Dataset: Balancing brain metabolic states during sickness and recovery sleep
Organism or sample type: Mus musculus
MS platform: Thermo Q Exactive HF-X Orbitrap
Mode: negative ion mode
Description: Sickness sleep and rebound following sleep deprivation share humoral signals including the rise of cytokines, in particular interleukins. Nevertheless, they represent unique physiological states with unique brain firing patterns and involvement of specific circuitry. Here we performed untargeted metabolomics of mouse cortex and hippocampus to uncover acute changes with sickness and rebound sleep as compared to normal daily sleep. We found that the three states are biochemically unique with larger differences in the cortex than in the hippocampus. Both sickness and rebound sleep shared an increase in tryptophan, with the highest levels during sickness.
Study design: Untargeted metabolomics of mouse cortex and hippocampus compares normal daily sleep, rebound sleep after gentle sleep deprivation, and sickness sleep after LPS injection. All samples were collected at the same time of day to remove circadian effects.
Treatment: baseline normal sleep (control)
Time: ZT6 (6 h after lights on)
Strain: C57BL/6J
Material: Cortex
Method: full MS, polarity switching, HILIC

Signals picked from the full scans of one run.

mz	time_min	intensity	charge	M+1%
86.025	9.33	3.9e5	-	-
389.096	9.35	2.3e6	-	-
160.061	9.35	1.6e6	-	-
532.154	9.35	7.5e5	-	-
71.014	9.35	6.3e5	-	-
108.042	9.35	3.9e5	-	-
84.045	9.36	9.3e5	-	-
429.104	9.36	8.0e5	-	-
96.993	9.36	5.4e5	-	-
185.154	9.36	5.3e5	-	-
133.061	9.36	5.2e5	-	-
137.040	9.38	3.5e6	-	-
74.025	9.38	2.5e6	-	-
273.038	9.38	1.6e6	-	-
133.027	9.38	1.0e6	-	-
572.162	9.38	7.2e5	-	-
320.987	9.38	7.2e5	-	-
557.080	9.38	3.8e5	-	-
157.123	9.40	3.8e6	-	-
174.050	9.40	2.6e6	-	-
371.070	9.40	1.6e6	-	-
411.078	9.40	7.1e5	-	-
307.114	9.42	4.5e5	-	-
166.029	9.42	4.0e5	-	-
93.034	9.44	3.4e6	-	-
156.946	9.44	1.5e6	-	-
386.062	9.44	8.6e5	-	-
205.960	9.44	6.5e5	-	-
233.154	9.44	3.5e5	-	-
87.045	9.46	2.8e6	-	-
368.036	9.46	6.3e5	-	-
382.100	9.46	4.3e5	-	-
304.044	9.48	1.2e6	-	-
171.024	9.48	4.9e5	-	-
478.090	9.48	3.5e5	-	-
91.022	9.49	4.8e6	-	-
115.076	9.49	4.6e6	-	-
157.123	9.49	4.0e6	-	-
84.009	9.49	1.6e6	-	-
351.006	9.49	1.0e6	-	-
365.002	9.49	7.7e5	-	-
382.094	9.49	3.7e5	-	-
138.019	9.51	3.5e6	-	-
172.010	9.51	3.1e6	-	-
300.049	9.51	1.8e6	1	10
270.932	9.51	1.5e6	-	-
402.986	9.51	1.2e6	1	6
366.965	9.51	8.9e5	-	-
346.970	9.51	5.5e5	-	-
180.900	9.51	5.5e5	-	-
472.062	9.51	4.4e5	-	-
230.022	9.51	3.7e5	-	-
247.049	9.51	3.7e5	-	-
224.023	9.51	3.6e5	-	-
515.033	9.51	3.4e5	-	-
112.051	9.53	2.0e6	-	-
248.983	9.53	1.8e6	1	5
212.962	9.53	9.1e5	-	-
252.988	9.53	8.0e5	-	-
103.004	9.53	6.0e5	-	-
312.955	9.53	3.6e5	-	-
192.988	9.53	3.5e5	-	-
175.044	9.55	4.2e6	-	-
229.012	9.55	3.6e6	-	-
135.030	9.55	2.7e6	-	-
129.092	9.55	2.2e6	-	-
147.030	9.55	1.3e6	-	-
659.114	9.55	4.1e5	1	29
274.104	9.57	2.8e6	1	10
73.029	9.57	2.7e6	-	-
428.026	9.57	2.4e6	1	13
487.100	9.57	2.0e6	1	17
84.009	9.57	1.7e6	-	-
174.088	9.57	1.2e6	-	-
131.082	9.57	7.8e5	-	-
555.009	9.57	5.5e5	-	-
280.023	9.57	4.6e5	-	-
401.025	9.57	4.4e5	-	-
191.020	9.57	4.3e5	-	-
111.020	9.57	3.7e5	-	-
324.026	9.57	3.6e5	-	-
121.029	9.59	3.7e6	-	-
135.030	9.59	3.6e6	-	-
143.108	9.59	3.0e6	-	-
647.065	9.59	1.9e6	1	22
401.006	9.59	8.0e5	-	-
405.010	9.59	7.0e5	-	-
211.001	9.59	6.4e5	-	-
553.048	9.59	5.7e5	-	-
498.992	9.59	5.3e5	-	-
129.056	9.59	4.3e5	-	-
422.954	9.59	4.0e5	-	-
80.758	9.59	3.9e5	-	-
166.054	9.61	2.4e6	-	-
341.004	9.61	9.0e5	-	-
194.906	9.61	7.5e5	-	-
101.061	9.63	3.8e6	-	-
99.009	9.63	1.2e6	-	-
154.062	9.63	1.2e6	1	9
334.125	9.63	1.0e6	1	12
233.078	9.63	3.7e5	-	-
93.034	9.64	3.5e6	-	-
493.027	9.64	1.7e6	1	15
163.073	9.64	9.7e5	-	-
278.528	9.64	9.1e5	-	-
344.038	9.64	6.9e5	1	12
138.020	9.66	3.7e6	-	-
253.050	9.66	1.9e6	-	-
246.968	9.66	1.4e6	-	-
429.058	9.66	6.6e5	-	-
338.988	9.68	2.6e6	1	6
258.038	9.68	1.0e6	-	-
398.955	9.68	5.7e5	-	-
268.916	9.70	9.4e5	-	-
78.959	9.72	4.3e6	-	-
121.029	9.72	3.6e6	-	-
210.028	9.72	2.9e6	-	-
112.052	9.72	1.9e6	-	-
101.024	9.72	1.7e6	1	5
317.028	9.72	1.7e6	1	8
134.047	9.72	1.6e6	-	-
103.040	9.72	1.5e6	1	4
156.946	9.72	1.5e6	-	-
302.533	9.74	3.0e6	2	20
275.125	9.74	1.3e6	1	13
259.022	9.74	9.4e5	-	-
85.029	9.74	8.4e5	-	-
67.343	9.74	7.3e5	-	-
251.003	9.74	6.2e5	-	-
303.053	9.74	5.8e5	-	-
328.981	9.74	5.7e5	-	-
67.344	9.74	4.8e5	-	-
116.928	9.76	1.3e6	-	-
247.031	9.76	6.6e5	-	-
172.025	9.76	4.5e5	-	-
273.038	9.77	1.5e6	1	7
140.011	9.77	5.1e5	-	-
134.047	9.79	3.3e6	1	7
112.051	9.79	1.8e6	-	-
613.140	9.79	1.5e6	1	17
88.040	9.79	1.1e6	-	-
243.027	9.79	8.3e5	-	-
280.104	9.79	4.2e5	-	-
637.058	9.79	4.1e5	-	-
230.114	9.79	4.1e5	-	-
87.045	9.81	3.1e6	-	-
239.034	9.81	1.4e6	-	-
448.004	9.81	7.1e5	1	10
601.986	9.81	4.5e5	-	-
346.055	9.83	4.5e6	1	10
91.022	9.83	4.4e6	-	-
93.034	9.83	3.6e6	-	-
138.019	9.83	3.5e6	-	-
212.507	9.83	1.6e6	2	14
853.052	9.83	1.5e6	1	22
503.999	9.83	1.4e6	-	-
207.014	9.83	1.1e6	1	7
290.967	9.83	9.6e5	1	7
240.018	9.83	4.8e5	-	-
157.123	9.85	3.9e6	-	-
121.029	9.85	3.9e6	-	-
134.047	9.85	3.6e6	1	7
145.014	9.85	3.0e6	1	7
219.175	9.85	2.9e6	-	-
229.012	9.85	2.8e6	-	-
84.009	9.85	1.8e6	-	-
774.070	9.85	9.4e5	1	18
106.507	9.85	7.6e5	-	-
106.508	9.85	6.2e5	-	-
76.970	9.85	5.2e5	-	-
589.023	9.85	3.7e5	-	-
170.997	9.85	3.7e5	-	-
101.061	9.87	3.9e6	-	-
173.016	9.87	2.1e6	2	11
348.037	9.87	3.9e5	-	-
129.092	9.89	2.4e6	-	-
207.014	9.89	1.1e6	1	7
488.059	9.89	1.0e6	1	13
303.013	9.89	5.7e5	-	-
217.989	9.89	4.5e5	-	-
340.997	9.89	3.5e5	-	-
73.029	9.91	1.9e6	-	-
117.019	9.91	1.9e6	-	-
445.016	9.92	1.0e6	-	-
139.999	9.92	7.1e5	-	-
141.009	9.92	3.7e5	-	-
379.007	9.92	3.6e5	-	-
259.970	9.92	3.4e5	-	-
196.895	9.94	3.6e6	-	-
138.019	9.94	3.5e6	-	-
219.978	9.94	1.0e6	-	-
140.015	9.94	8.0e5	-	-
715.981	9.94	4.7e5	-	-
574.961	9.94	3.8e5	-	-
91.022	9.96	4.6e6	-	-
98.974	9.96	2.6e6	-	-
672.938	9.96	5.8e5	-	-
93.034	9.98	3.9e6	-	-
180.059	9.98	2.6e6	-	-
335.965	9.98	1.1e6	-	-
